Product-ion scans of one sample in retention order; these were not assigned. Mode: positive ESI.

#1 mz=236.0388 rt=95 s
(107.0500,323)
(116.0487,1630)
(134.0588,820)
(136.0784,289)
(144.0431,2671)
(146.0605,406)
(148.0399,333)
(162.0540,10000)
(163.0584,585)
(172.0060,319)
(174.0212,948)
(184.0067,1172)
(190.0199,336)
(192.0348,420)
(199.9999,679)
(202.0181,1854)
(206.0128,981)
(210.0434,471)
(215.9755,356)
(218.0123,447)
(220.0268,887)
(221.0311,302)
(224.0208,548)
(231.9652,339)

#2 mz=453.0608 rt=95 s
(116.0689,342)
(162.0530,1407)
(190.0476,630)
(202.0172,2213)
(204.0877,317)
(206.0118,663)
(220.0279,972)
(228.0606,366)
(230.0438,452)
(236.0221,346)
(238.0365,1465)
(246.0064,9209)
(247.0069,1538)
(249.9946,366)
(252.0148,399)
(254.0325,338)
(256.0541,427)
(264.0173,10000)
(265.0180,916)
(265.1150,321)
(266.0283,358)
(273.0225,1322)
(282.0285,8013)
(283.0357,757)
(300.0414,903)
(301.0406,427)
(352.0535,350)
(453.0597,2058)

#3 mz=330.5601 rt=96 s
(116.0505,206)
(134.0592,333)
(144.0441,729)
(162.0544,10000)
(163.0577,748)
(174.0226,416)
(184.0068,347)
(190.0494,432)
(192.0306,253)
(200.0025,638)
(202.0163,1234)
(206.0110,377)
(210.0433,303)
(218.0119,388)
(220.0269,902)
(224.0224,386)
(236.0232,340)
(238.0364,455)
(246.0069,2467)
(264.0173,2163)
(265.0191,315)
(282.0294,1558)

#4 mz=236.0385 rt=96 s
(84.0807,427)
(92.0502,518)
(106.0668,393)
(119.0500,398)
(134.0606,734)
(144.0417,2120)
(145.0463,1022)
(146.0581,456)
(162.0540,10000)
(163.0568,542)
(172.0080,1060)
(174.0233,1074)
(184.0052,825)
(190.0135,369)
(192.0352,451)
(200.0004,806)
(201.0032,523)
(202.0155,1842)
(203.0195,461)
(206.0125,1385)
(210.0432,499)
(218.0107,700)
(220.0249,787)

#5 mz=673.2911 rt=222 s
(271.1457,228)
(343.1655,3350)
(344.1734,9990)
(345.1761,2043)
(346.1779,335)
(381.1152,242)
(468.2512,402)
(469.2587,2593)
(470.2588,968)
(548.2086,2330)
(549.2086,885)
(673.2897,10000)

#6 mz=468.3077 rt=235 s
(79.0535,244)
(86.0956,311)
(95.0590,395)
(110.0709,6460)
(111.0722,458)
(120.0802,281)
(126.0902,307)
(135.1174,533)
(152.0685,252)
(156.0764,10000)
(157.0801,885)
(166.0865,267)
(180.1033,621)
(213.1636,256)
(293.2150,334)
(344.1738,295)
(345.1808,4207)
(346.1893,427)
(404.2979,273)
(420.2909,641)
(422.3009,1011)
(433.2703,303)
(450.3049,281)
(451.2834,250)
(465.2064,786)
(466.1983,336)
(466.2909,2161)
(468.3081,5220)

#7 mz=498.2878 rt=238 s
(86.0948,764)
(104.1056,1432)
(110.0701,416)
(124.9996,569)
(126.0217,481)
(147.1125,378)
(155.0815,382)
(156.0772,756)
(157.1005,351)
(166.0626,779)
(169.1325,428)
(171.1158,382)
(180.0990,649)
(183.1123,363)
(184.0718,10000)
(185.0763,1283)
(208.0636,729)
(213.1615,1256)
(227.1394,576)
(241.1545,546)
(263.1417,554)
(266.1506,985)
(272.0930,348)
(329.0639,344)
(337.2553,634)
(462.2713,1111)
(463.2733,626)
(478.2852,374)

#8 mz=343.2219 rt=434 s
(111.0429,369)
(341.2702,1285)
(343.2213,10000)

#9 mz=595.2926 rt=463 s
(95.0822,385)
(535.2711,2764)
(536.2672,1346)
(537.2889,446)
(595.2902,10000)

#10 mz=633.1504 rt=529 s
(123.0379,201)
(184.8879,177)
(237.1117,182)
(267.1230,172)
(268.9951,302)
(269.1367,144)
(281.0511,181)
(283.2535,159)
(299.0559,190)
(329.2453,540)
(330.2439,168)
(332.1135,155)
(355.0669,271)
(356.0676,186)
(357.0685,284)
(629.5022,157)
(630.4724,266)
(631.4720,406)
(633.1506,10000)

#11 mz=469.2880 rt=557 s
(184.8891,1299)
(200.9493,537)
(401.2991,10000)
(402.3051,2260)
(403.3083,530)
(427.3176,596)
(467.2980,623)

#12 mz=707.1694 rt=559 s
(184.0724,4578)
(184.8889,478)
(185.0724,383)
(200.9541,833)
(301.2123,378)
(352.8088,360)
(401.2966,617)
(427.3141,2401)
(428.3215,423)
(704.4308,342)
(705.5182,698)
(707.1680,10000)

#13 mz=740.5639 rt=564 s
(158.9646,107)
(197.0774,99)
(200.9525,70)
(528.3521,314)
(529.3522,92)
(558.4809,68)
(578.5084,383)
(579.5181,121)
(737.4922,104)
(738.5070,112)
(738.5493,273)
(740.5674,10000)

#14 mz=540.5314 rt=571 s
(142.0250,356)
(142.9360,441)
(184.8869,619)
(200.9511,1782)
(226.8769,294)
(256.2621,7046)
(257.2676,1354)
(274.2738,534)
(282.2777,2351)
(283.2629,2634)
(284.2953,3643)
(285.2968,978)
(299.3016,526)
(311.2926,5454)
(312.3023,955)
(415.3200,2173)
(416.3169,665)
(497.2792,437)
(499.2756,1304)
(500.2675,340)
(537.5965,437)
(538.5923,765)
(540.5367,10000)

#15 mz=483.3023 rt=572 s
(90.9759,500)
(184.8882,974)
(415.3146,10000)
(416.3208,3801)
(481.2769,2423)

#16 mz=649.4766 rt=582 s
(123.0421,159)
(128.0299,229)
(158.9614,213)
(164.9187,290)
(184.8878,415)
(200.9525,188)
(226.9502,192)
(242.8441,184)
(266.2910,309)
(284.2924,350)
(312.3239,315)
(320.8615,338)
(334.2360,448)
(368.3883,192)
(403.2491,177)
(406.7520,159)
(421.2670,1978)
(544.4513,179)
(562.4453,972)
(563.4503,546)
(587.4695,161)
(588.5374,165)
(631.4640,309)
(632.4700,277)
(634.6500,1247)
(646.3948,173)
(647.4232,403)
(649.4778,10000)

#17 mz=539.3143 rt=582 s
(64.9748,878)
(80.9486,727)
(123.0417,681)
(128.9554,688)
(142.0254,1140)
(142.9378,10000)
(184.8893,2069)
(200.9514,2377)
(216.9213,950)
(242.8461,655)
(256.2630,6475)
(257.2646,995)
(274.2760,917)
(281.2985,799)
(282.2769,4788)
(283.2686,2266)
(284.2638,904)
(284.2943,2246)
(285.2968,923)
(299.3001,1192)
(311.2945,4675)
(312.2946,1094)
(369.1469,589)
(524.5045,812)
(536.5793,3091)
(536.6108,2495)
(537.3363,1061)
(537.5839,1251)

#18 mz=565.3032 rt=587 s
(158.9639,280)
(226.9521,473)
(282.2794,939)
(298.3474,201)
(310.3110,703)
(312.3256,205)
(327.3368,322)
(429.3322,10000)
(430.3357,2561)
(431.3427,347)
(563.3807,284)

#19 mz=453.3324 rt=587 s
(179.0675,567)
(184.8873,1050)
(187.0354,10000)
(188.0365,1028)
(193.0821,616)
(279.1159,882)
(295.1572,581)
(453.3352,1470)

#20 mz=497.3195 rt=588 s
(90.9747,812)
(123.0409,287)
(158.9632,1519)
(184.8881,801)
(187.0359,529)
(193.0806,334)
(226.9523,653)
(429.3311,10000)
(430.3342,2986)
(431.3326,411)
(494.5596,809)
(495.2324,266)
(495.5746,301)

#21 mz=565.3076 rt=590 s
(90.9761,1167)
(123.0443,935)
(158.9640,3704)
(184.8892,2416)
(226.9510,3481)
(267.2675,954)
(282.2799,6481)
(284.8154,879)
(299.3097,1204)
(309.3248,1268)
(310.3102,5914)
(311.3109,1694)
(312.3279,805)
(327.3386,1926)
(429.3325,10000)
(430.3351,3167)
(431.3498,935)
(562.4156,935)
(563.3704,1527)
(563.4285,935)

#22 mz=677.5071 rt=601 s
(90.9761,72)
(128.0337,112)
(142.9374,58)
(200.9522,433)
(216.9240,194)
(336.9277,73)
(348.2526,146)
(349.2538,56)
(352.8937,62)
(417.2735,162)
(435.2827,1099)
(436.2878,235)
(443.3479,154)
(538.5231,200)
(539.5292,127)
(573.4643,59)
(590.4786,757)
(591.4759,377)
(592.4948,58)
(615.5076,92)
(616.4982,68)
(616.5294,67)
(659.4974,366)
(660.5048,159)
(675.4608,97)
(675.5521,57)
(677.5096,10000)

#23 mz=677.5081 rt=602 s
(128.0319,255)
(158.9619,87)
(200.9517,423)
(226.9527,165)
(264.2686,72)
(336.9261,79)
(348.2548,194)
(373.2799,61)
(417.2673,165)
(435.2823,1183)
(436.2868,299)
(441.3372,80)
(443.3486,135)
(444.3500,92)
(472.3407,57)
(533.4635,60)
(538.5188,152)
(572.4609,157)
(573.4624,60)
(590.4783,1110)
(591.4786,466)
(615.4997,85)
(659.4935,283)
(660.4985,201)
(674.5267,61)
(674.6588,64)
(675.4662,59)
(677.5089,10000)

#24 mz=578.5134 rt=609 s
(184.8913,76)
(216.9262,149)
(221.1201,76)
(226.9540,104)
(366.3006,174)
(443.3492,126)
(521.3054,91)
(557.5002,73)
(575.4222,76)
(576.4066,122)
(576.4665,293)
(578.5131,10000)

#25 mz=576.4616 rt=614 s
(90.9786,200)
(158.9625,315)
(184.8881,195)
(185.8925,186)
(193.0801,208)
(200.9509,318)
(216.9213,482)
(218.9190,298)
(236.9964,186)
(242.8463,195)
(334.2321,587)
(335.2380,420)
(371.1613,210)
(573.4388,210)
(573.4930,777)
(574.4933,447)
(576.4616,10000)

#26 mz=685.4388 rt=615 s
(90.9762,1399)
(137.0551,506)
(158.9625,2202)
(216.9231,2505)
(218.9194,989)
(226.9527,3398)
(352.8961,506)
(598.4512,623)
(617.4539,792)
(618.4545,950)
(662.7979,500)
(683.4413,978)
(683.5516,466)
(685.4344,10000)

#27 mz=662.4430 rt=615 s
(125.0196,550)
(153.0520,586)
(158.9626,2179)
(184.8889,1214)
(200.9492,986)
(218.9199,1022)
(226.9501,4250)
(252.8762,1458)
(264.9246,621)
(311.2960,3442)
(320.8641,1322)
(362.9225,564)
(396.2175,1851)
(495.2826,629)
(551.3310,650)
(598.4456,1829)
(607.3923,714)
(659.5319,1000)
(662.4404,10000)

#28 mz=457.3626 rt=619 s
(123.0368,385)
(135.0025,456)
(158.9619,499)
(184.8881,1301)
(226.9490,385)
(252.8757,1040)
(295.1513,465)
(455.1892,760)
(455.2731,385)
(455.3213,432)
(457.3623,10000)

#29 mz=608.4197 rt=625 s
(64.9767,520)
(90.9751,442)
(158.9642,1102)
(200.9520,10000)
(216.9232,977)
(226.9507,1014)
(283.2640,1081)
(336.9296,582)
(370.2314,878)
(404.9157,468)
(605.3783,671)
(605.4257,1149)
(606.4376,972)
(606.6938,2136)
(608.4186,7725)

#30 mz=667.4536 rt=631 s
(90.9762,681)
(158.9641,1886)
(200.9509,1500)
(216.9220,1012)
(217.0801,390)
(226.9503,6821)
(311.2938,10000)
(312.2973,2428)
(325.1299,459)
(665.4437,385)
(665.5267,583)
(667.4556,7065)

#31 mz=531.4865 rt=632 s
(90.9763,474)
(123.0421,217)
(158.9639,1018)
(200.9496,343)
(216.9203,89)
(226.9502,437)
(237.1063,141)
(529.3605,120)
(529.4116,237)
(529.4514,160)
(531.4868,10000)

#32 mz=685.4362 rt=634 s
(80.9460,451)
(123.0399,936)
(158.9627,1620)
(200.9525,679)
(216.9234,3191)
(218.9161,1202)
(221.1150,679)
(226.9502,3379)
(263.1637,451)
(352.8947,529)
(620.4705,797)
(682.1867,473)
(683.3539,434)
(683.4171,740)
(683.5981,757)
(685.4383,10000)

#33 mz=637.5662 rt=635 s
(90.9760,312)
(158.9637,876)
(181.0814,158)
(193.0877,143)
(216.9238,368)
(217.9237,162)
(226.9500,3035)
(271.1203,186)
(283.2109,141)
(283.2627,851)
(284.2586,158)
(311.2935,980)
(362.9228,193)
(499.3756,640)
(634.1498,162)
(635.1479,149)
(635.2887,171)
(635.3954,387)
(637.5657,10000)

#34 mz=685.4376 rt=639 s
(90.9750,296)
(158.9647,661)
(200.9493,242)
(216.9223,2849)
(218.9168,365)
(226.9498,1969)
(227.9590,242)
(321.2454,238)
(346.8652,260)
(410.8489,302)
(619.4644,251)
(683.4270,468)
(685.4338,10000)

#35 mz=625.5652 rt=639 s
(80.9482,301)
(90.9755,468)
(158.9620,917)
(181.0834,195)
(200.9518,363)
(216.9226,1243)
(218.9195,339)
(226.9509,1576)
(331.9508,243)
(340.3520,175)
(352.8986,172)
(393.9655,346)
(413.9774,248)
(415.9733,201)
(455.9877,273)
(475.9867,220)
(477.9919,630)
(478.9913,154)
(540.0063,1552)
(541.0053,356)
(558.0220,460)
(559.0190,253)
(621.9388,203)
(622.0294,6997)
(623.0322,3137)
(623.3724,188)
(624.0367,566)
(625.5643,10000)

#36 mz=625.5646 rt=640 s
(90.9753,922)
(125.9909,292)
(137.0553,270)
(158.9639,1251)
(216.9223,1915)
(218.9190,603)
(226.9518,2571)
(287.9421,264)
(311.2919,233)
(331.9527,274)
(333.9578,229)
(351.9616,233)
(352.8986,266)
(393.9723,603)
(395.9655,256)
(413.9760,280)
(455.9836,272)
(475.9961,415)
(477.9888,376)
(540.0037,1600)
(541.0057,497)
(558.0152,305)
(622.0286,9536)
(623.0281,3762)
(623.3776,401)
(623.4969,245)
(624.0336,779)
(625.5648,10000)

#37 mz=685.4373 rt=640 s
(90.9772,465)
(158.9621,762)
(216.9217,2310)
(218.9200,499)
(226.9504,2316)
(237.1108,303)
(274.8856,276)
(321.2393,331)
(410.8541,233)
(619.4560,239)
(620.4343,349)
(627.5779,346)
(683.4314,435)
(683.5367,518)
(683.6617,328)
(685.4358,10000)

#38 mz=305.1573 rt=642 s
(249.1040,520)
(303.1381,520)
(305.1559,10000)

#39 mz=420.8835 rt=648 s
(80.9479,2629)
(90.9761,7429)
(123.0409,2322)
(132.9862,1030)
(141.0871,1090)
(146.9810,6739)
(158.9641,7769)
(203.0410,1314)
(216.9237,2167)
(221.0554,1978)
(221.1139,1113)
(226.9518,4548)
(235.0929,1101)
(321.1451,10000)
(361.2026,900)
(419.1942,1054)
(419.2694,3176)

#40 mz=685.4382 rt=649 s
(80.9461,209)
(158.9631,380)
(216.9222,1644)
(218.9159,477)
(226.9506,1602)
(237.1039,195)
(287.0862,243)
(481.1965,185)
(683.3177,314)
(683.4374,353)
(683.6091,190)
(685.4371,10000)

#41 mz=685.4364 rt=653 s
(226.9510,51)
(685.4363,10000)

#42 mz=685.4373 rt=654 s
(685.4369,10000)

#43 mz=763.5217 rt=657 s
(101.0707,10000)
(102.0749,526)
(132.9861,441)
(158.9626,919)
(184.8883,388)
(200.9534,962)
(216.9234,2365)
(218.9193,1176)
(226.9512,8364)
(284.9053,469)
(294.9370,583)
(352.8982,1810)
(420.8897,754)
(422.8870,531)
(761.5686,403)

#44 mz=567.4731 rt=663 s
(90.9753,561)
(123.0403,196)
(135.0026,172)
(158.9635,2102)
(195.0998,136)
(211.0929,148)
(226.9504,4082)
(227.9554,263)
(267.2657,810)
(282.2809,418)
(283.2649,461)
(284.2944,617)
(293.1377,140)
(295.1514,170)
(298.3456,316)
(310.3110,438)
(311.2940,670)
(312.3265,358)
(362.9232,232)
(564.3052,143)
(564.4075,150)
(564.5523,271)
(564.6067,3792)
(565.2697,142)
(565.3311,273)
(565.4433,172)
(565.6091,1783)
(567.4735,10000)

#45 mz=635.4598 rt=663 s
(90.9750,651)
(158.9641,1387)
(226.9507,4480)
(227.9552,271)
(231.0688,252)
(283.2616,1287)
(284.2727,226)
(311.2928,812)
(362.9259,275)
(567.4699,10000)
(568.4771,4041)
(569.4818,216)
(633.1520,378)
(633.4161,290)
(633.4709,378)
(633.5348,249)

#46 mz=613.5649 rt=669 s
(123.0404,103)
(137.0557,106)
(158.9638,329)
(175.0366,111)
(195.0976,107)
(200.9505,110)
(205.0416,118)
(207.0964,119)
(209.0773,106)
(216.9221,620)
(226.9488,530)
(243.9407,107)
(253.1425,103)
(255.2318,167)
(283.2627,1827)
(284.2637,433)
(295.1226,112)
(295.1523,102)
(309.1275,132)
(309.1608,104)
(343.2199,132)
(353.3528,131)
(610.5773,397)
(611.3029,234)
(611.4850,122)
(611.5959,289)
(613.5649,10000)

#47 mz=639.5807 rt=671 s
(103.0152,109)
(158.9623,246)
(160.0322,101)
(197.0741,116)
(200.9517,240)
(216.9247,218)
(226.9509,515)
(228.9535,117)
(243.9394,167)
(255.2295,124)
(271.1115,103)
(283.2626,1405)
(284.2651,268)
(285.2658,143)
(295.1486,224)
(307.1489,101)
(311.2942,493)
(312.2964,107)
(437.2109,119)
(637.3734,103)
(637.4246,275)
(637.5581,239)
(639.5802,10000)

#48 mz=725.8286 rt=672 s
(216.9220,392)
(226.9524,842)
(685.4363,10000)
(686.4359,4414)
(687.4429,1006)
(725.8296,1675)

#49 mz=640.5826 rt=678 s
(158.9657,1507)
(161.0161,567)
(200.9529,838)
(226.9506,1410)
(230.9838,838)
(243.9403,597)
(255.2312,633)
(283.2623,5816)
(284.2667,1405)
(298.9741,476)
(311.2929,4835)
(312.2984,796)
(637.3796,651)
(638.5585,567)
(638.6133,802)
(640.5836,10000)

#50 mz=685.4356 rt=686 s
(90.9768,250)
(158.9624,235)
(216.9235,508)
(218.9173,107)
(226.9506,701)
(343.2275,130)
(352.8984,162)
(683.3528,97)
(683.3986,95)
(683.4434,266)
(683.6266,348)
(685.4361,10000)

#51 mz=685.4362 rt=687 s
(80.9486,117)
(90.9759,232)
(158.9642,218)
(193.0844,111)
(200.9481,132)
(216.9215,752)
(216.9665,99)
(218.9202,150)
(226.9495,514)
(235.1230,89)
(295.1527,108)
(343.2260,125)
(682.4119,89)
(683.4340,168)
(683.5828,114)
(683.6290,228)
(685.4373,10000)

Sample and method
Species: Mus musculus
MS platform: maXis
Time: day 15
Sex: female
Extract: 50% methanol
Method: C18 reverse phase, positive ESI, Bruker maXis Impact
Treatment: Salmonella infection
Health: healthy
Material: feces
Study: SEED - Mouse Fecal Samples
Accession: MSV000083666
